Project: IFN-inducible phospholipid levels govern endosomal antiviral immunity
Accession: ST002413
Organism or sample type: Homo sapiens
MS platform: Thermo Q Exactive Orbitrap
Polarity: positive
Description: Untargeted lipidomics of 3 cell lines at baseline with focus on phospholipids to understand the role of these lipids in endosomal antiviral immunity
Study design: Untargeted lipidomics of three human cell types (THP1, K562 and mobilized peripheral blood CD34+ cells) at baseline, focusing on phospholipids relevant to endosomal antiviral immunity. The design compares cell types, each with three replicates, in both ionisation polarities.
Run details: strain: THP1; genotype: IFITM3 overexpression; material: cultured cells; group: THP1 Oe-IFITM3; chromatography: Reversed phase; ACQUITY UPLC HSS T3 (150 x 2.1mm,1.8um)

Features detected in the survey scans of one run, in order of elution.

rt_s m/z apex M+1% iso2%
65 350.9178 4.9e6 - -
65 328.9358 2.2e6 - -
65 432.9211 1.7e6 - -
65 344.9100 7.1e5 - -
65 702.9738 5.4e5 - -
65 656.9445 5.0e5 - -
65 186.9866 3.8e5 - -
66 268.9151 4.4e6 - -
66 310.0400 1.3e6 - -
66 366.8917 1.2e6 - -
66 392.0430 7.1e5 - -
66 784.9768 4.4e5 - -
66 530.8983 4.1e5 - -
67 246.9330 2.4e6 - -
67 456.9652 1.0e6 10 -
67 374.9624 1.0e6 10 -
67 538.9684 8.9e5 14 -
67 620.9711 6.5e5 - -
67 388.8733 3.4e5 - -
67 292.9593 2.1e6 6 -
67 180.9038 1.8e6 - -
67 226.9877 1.7e6 5 -
67 128.9536 1.1e6 - -
67 228.0370 8.2e5 - -
67 262.9068 8.0e5 - -
67 308.9332 4.9e5 - -
67 306.8707 3.6e5 - -
69 176.0658 5.0e5 - -
69 144.9274 4.2e5 - -
69 242.9617 3.9e5 - -
69 284.9929 3.7e5 - -
69 184.0735 2.0e6 5 -
69 217.1048 5.6e5 8 -
71 140.1047 5.9e5 7 -
71 261.1312 5.6e5 11 -
71 154.1204 4.0e5 8 -
71 305.1574 3.9e5 - -
83 210.1351 5.0e6 10 -
90 316.2122 3.6e5 18 -
99 183.0783 7.2e5 - -
109 184.0820 3.5e5 - -
124 181.0286 3.6e5 - -
142 199.9992 4.8e5 - -
165 445.2335 3.7e5 25 4
206 169.1701 8.3e5 - -
224 343.2957 1.2e6 20 2
226 383.2685 3.4e6 17 -
226 455.3876 1.3e6 23 -
226 441.3720 1.1e6 24 -
226 412.3202 1.1e6 21 -
226 311.1263 5.5e5 12 5
226 426.3357 5.3e5 - -
226 469.4034 4.4e5 - -
244 301.2850 4.3e6 19 2
244 240.2322 5.8e5 15 -
290 304.2998 1.9e7 23 2
292 169.1700 1.3e6 - -
297 371.3268 5.3e5 23 3
303 169.1700 1.2e6 - -
310 169.1700 1.2e6 - -
310 766.5310 3.4e5 45 10
314 722.5048 4.1e5 44 -
315 645.4109 8.2e5 40 9
315 230.2479 1.4e6 16 1
317 678.4786 4.9e5 39 10
317 248.2373 3.7e5 19 -
319 329.3162 1.6e6 21 2
320 634.4524 5.2e5 38 9
324 169.1700 1.1e6 - -
326 590.4263 5.5e5 34 8
330 546.4002 5.2e5 32 7
335 169.1700 1.1e6 - -
335 502.3740 4.3e5 29 6
353 400.3420 3.9e5 25 3
357 512.4160 3.4e5 26 5
357 332.3311 7.0e6 25 3
363 197.2014 2.5e6 - -
366 198.2047 3.4e5 - -
368 496.3399 1.1e6 27 4
377 526.4317 3.9e5 30 4
381 522.3557 3.9e5 31 6
384 326.3782 3.9e5 23 3
384 482.4054 3.7e5 29 5
395 482.3608 6.6e5 26 5
397 170.1541 4.3e5 - -
402 258.2793 3.8e5 18 -
404 438.2981 1.1e6 23 -
419 360.3625 1.9e6 27 4
422 169.1700 1.3e6 - -
424 524.3716 4.1e5 30 5
433 482.3244 7.0e5 26 4
456 228.1960 5.0e5 14 -
457 444.3797 1.4e6 26 4
457 466.3294 9.5e5 26 -
460 153.1388 5.2e5 - -
471 444.3796 1.2e6 27 4
471 228.1960 4.6e5 13 -
480 235.2380 4.0e6 13 -
480 249.2536 2.9e6 14 -
480 221.2224 1.5e6 - -
480 263.2693 8.6e5 - -
489 310.3105 3.6e5 22 -
496 401.3415 3.7e5 30 5
501 170.1540 5.3e5 - -
503 169.1700 1.6e6 - -
503 391.2843 1.3e6 27 4
503 449.3375 4.1e5 28 4
507 371.3157 4.8e5 26 -
528 878.5751 4.3e5 49 -
528 601.5188 3.4e5 42 10
528 338.3415 1.1e7 25 3
528 902.5746 1.7e6 50 -
528 625.5188 9.6e5 43 -
528 360.3235 8.1e5 24 -
528 907.5300 7.2e5 53 -
528 885.5480 5.2e5 46 -
528 675.6759 4.3e5 - -
536 169.1700 2.1e6 - -
536 854.5747 1.9e6 48 14
536 859.5301 9.5e5 46 16
536 837.5481 8.9e5 47 13
538 577.5187 2.4e6 41 9
538 880.5901 2.2e6 48 14
538 603.5343 2.0e6 43 10
538 885.5455 8.3e5 47 -
538 863.5636 7.9e5 53 14
540 766.5592 1.8e6 45 -
540 771.5138 7.2e5 44 12
540 749.5322 5.2e5 40 12
541 904.5899 4.2e6 53 -
541 627.5343 2.7e6 46 11
541 909.5453 1.2e6 53 -
542 675.5431 1.5e6 41 10
542 887.5633 1.4e6 50 -
543 678.5063 2.6e6 40 9
543 930.6058 9.1e5 54 17
543 653.5500 5.2e5 47 11
547 1249.7390 5.5e5 71 32
548 701.5588 1.5e6 43 10
548 1227.7570 7.2e5 68 27
549 704.5221 2.6e6 42 11
549 762.5277 1.3e6 43 11
552 788.5432 1.6e6 45 11
552 838.5587 6.1e5 53 16
554 754.5378 5.1e5 50 -
555 906.6058 2.9e6 53 -
555 169.1699 2.5e6 - -
555 629.5501 2.3e6 46 -
555 889.5786 1.1e6 46 -
555 911.5612 8.5e5 55 -
557 605.5501 5.2e6 42 9
557 882.6058 4.1e6 51 16
557 730.5376 3.5e6 43 11
557 689.5588 2.7e6 43 10
557 865.5795 2.0e6 50 15
557 887.5612 1.4e6 51 -
557 692.5221 1.1e6 39 10
557 788.5898 4.0e5 50 17
557 1024.6772 1.7e6 59 21
557 1046.6592 5.3e5 61 22
559 447.3468 4.7e5 32 -
560 794.5913 4.2e5 52 -
560 429.3727 5.8e5 32 -
562 589.4608 5.5e5 36 -
562 531.4079 4.8e5 34 -
562 664.5274 8.9e5 39 8
562 908.6214 7.6e5 50 16
562 631.5658 6.8e5 45 10
562 814.5580 3.5e5 50 -
563 780.5531 3.4e6 50 -
565 756.5530 5.7e6 46 13
565 718.5376 1.3e6 43 -
565 778.5349 5.7e5 48 -
565 862.6243 1.6e6 52 20
565 884.6066 4.6e5 55 17
567 169.1699 2.5e6 - -
567 806.5685 1.3e6 50 -
567 812.5407 3.6e5 49 -
568 782.5681 3.8e6 49 -
568 738.5062 1.9e6 44 -
568 814.6057 4.7e5 53 -
569 703.5742 3.0e7 44 11
569 790.5583 2.6e6 48 12
569 725.5559 2.5e6 42 9
569 744.5529 1.1e6 48 -
569 676.5269 6.3e5 41 -
569 840.6204 5.4e5 51 -
570 764.5899 1.3e6 49 30
570 714.5059 7.3e5 42 -
570 706.5373 1.1e7 43 11
570 728.5193 7.5e5 45 -
572 764.5215 2.0e6 48 -
573 770.5677 7.9e5 48 -
574 790.6053 3.4e6 47 -
574 169.1697 2.8e6 - -
574 696.4957 4.2e5 41 -
574 770.5096 3.7e5 41 15
575 754.5344 3.0e6 44 -
575 729.5897 5.3e5 39 11
575 678.5425 3.8e5 42 10
